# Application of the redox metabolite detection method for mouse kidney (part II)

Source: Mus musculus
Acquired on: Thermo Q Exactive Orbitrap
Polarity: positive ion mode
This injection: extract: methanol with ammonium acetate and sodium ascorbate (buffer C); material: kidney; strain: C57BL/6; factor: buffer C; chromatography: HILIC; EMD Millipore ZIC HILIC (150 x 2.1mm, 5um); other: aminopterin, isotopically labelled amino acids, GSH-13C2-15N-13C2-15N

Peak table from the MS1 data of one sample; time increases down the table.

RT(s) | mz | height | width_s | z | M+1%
10 | 85.076 | 6.0e5 | 6 | - | -
10 | 123.079 | 4.0e5 | 7 | - | -
11 | 74.079 | 2.7e5 | 12 | - | -
16 | 74.113 | 2.3e5 | 30 | - | -
19 | 149.013 | 2.2e5 | 97 | - | -
20 | 74.080 | 1.9e5 | 12 | - | -
46 | 85.076 | 3.2e5 | 6 | - | -
50 | 144.982 | 6.5e5 | 49 | - | -
65 | 74.114 | 9.5e4 | 18 | - | -
79 | 85.076 | 2.2e5 | 6 | - | -
79 | 123.079 | 2.1e5 | 11 | - | -
89 | 74.098 | 2.1e5 | 18 | - | -
92 | 144.982 | 9.4e5 | 70 | - | -
92 | 146.980 | 4.0e5 | 115 | - | -
101 | 250.051 | 1.3e5 | 4 | - | -
104 | 867.517 | 6.7e5 | 6 | 1 | 48
104 | 88.063 | 6.7e5 | 19 | - | -
104 | 860.542 | 6.2e5 | 6 | 1 | 58
104 | 339.289 | 6.0e5 | 9 | - | -
104 | 623.503 | 4.2e5 | 7 | - | -
104 | 603.535 | 3.8e5 | 6 | - | -
104 | 862.557 | 3.7e5 | 6 | - | -
104 | 387.290 | 3.3e5 | 9 | - | -
104 | 651.536 | 2.8e5 | 9 | - | -
104 | 625.517 | 2.0e5 | 9 | - | -
106 | 627.535 | 9.8e5 | 9 | 1 | 54
106 | 810.528 | 8.9e5 | 7 | 1 | 55
106 | 930.425 | 7.4e5 | 4 | - | -
106 | 885.367 | 6.4e5 | 7 | - | -
106 | 902.394 | 5.5e5 | 7 | 1 | 67
106 | 834.525 | 5.3e5 | 6 | 1 | 46
106 | 599.503 | 5.2e5 | 7 | - | -
106 | 575.503 | 5.2e5 | 6 | - | -
106 | 237.196 | 4.7e5 | 70 | - | -
106 | 928.590 | 4.0e5 | 6 | - | -
106 | 876.559 | 4.0e5 | 6 | - | -
106 | 900.558 | 3.9e5 | 4 | 1 | 53
106 | 698.557 | 2.5e5 | 6 | - | -
106 | 538.519 | 2.3e5 | 15 | - | -
106 | 902.574 | 2.3e5 | 9 | - | -
